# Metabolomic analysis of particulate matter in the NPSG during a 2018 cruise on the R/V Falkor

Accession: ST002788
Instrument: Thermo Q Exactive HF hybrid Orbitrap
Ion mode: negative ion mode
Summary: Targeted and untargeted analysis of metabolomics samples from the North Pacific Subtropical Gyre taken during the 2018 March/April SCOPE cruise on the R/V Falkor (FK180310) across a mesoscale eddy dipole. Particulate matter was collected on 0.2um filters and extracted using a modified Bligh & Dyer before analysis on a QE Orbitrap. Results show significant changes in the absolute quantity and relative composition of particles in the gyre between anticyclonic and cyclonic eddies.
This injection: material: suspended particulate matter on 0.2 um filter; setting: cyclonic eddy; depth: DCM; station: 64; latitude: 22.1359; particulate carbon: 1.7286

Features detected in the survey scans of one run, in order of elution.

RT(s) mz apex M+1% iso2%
513 247.119 7.5e4 - -
513 133.040 7.3e4 - -
514 188.879 1.3e5 - -
514 93.960 1.2e5 - -
514 168.916 1.0e5 - -
514 94.913 9.5e4 - -
515 197.958 1.4e5 - -
515 189.040 8.7e4 - -
515 259.921 7.2e4 - -
516 191.056 9.1e4 - -
517 131.035 2.4e5 - -
519 198.954 4.7e5 - -
519 217.048 3.7e5 - -
519 111.926 2.4e5 - -
519 219.045 1.2e5 - -
519 254.939 8.0e4 - -
520 289.070 1.8e5 - -
521 181.071 7.4e4 - -
522 61.036 7.7e4 - -
522 101.023 7.6e4 - -
524 60.983 3.9e5 - -
524 129.055 1.6e5 - -
524 227.349 7.1e4 - -
525 60.870 2.1e5 - -
525 113.923 2.1e5 - -
527 66.009 1.1e5 - -
528 198.078 9.0e4 - -
530 61.017 1.8e5 - -
535 163.062 1.0e5 - -
536 61.001 2.1e5 - -
540 61.017 7.0e4 - -
541 130.040 1.5e5 - -
541 131.035 1.4e5 - -
543 90.009 7.5e4 - -
544 65.013 1.1e5 - -
544 66.009 8.8e4 - -
544 108.919 7.5e4 - -
545 92.024 1.9e5 - -
545 122.035 1.0e5 - -
545 68.013 9.6e4 - -
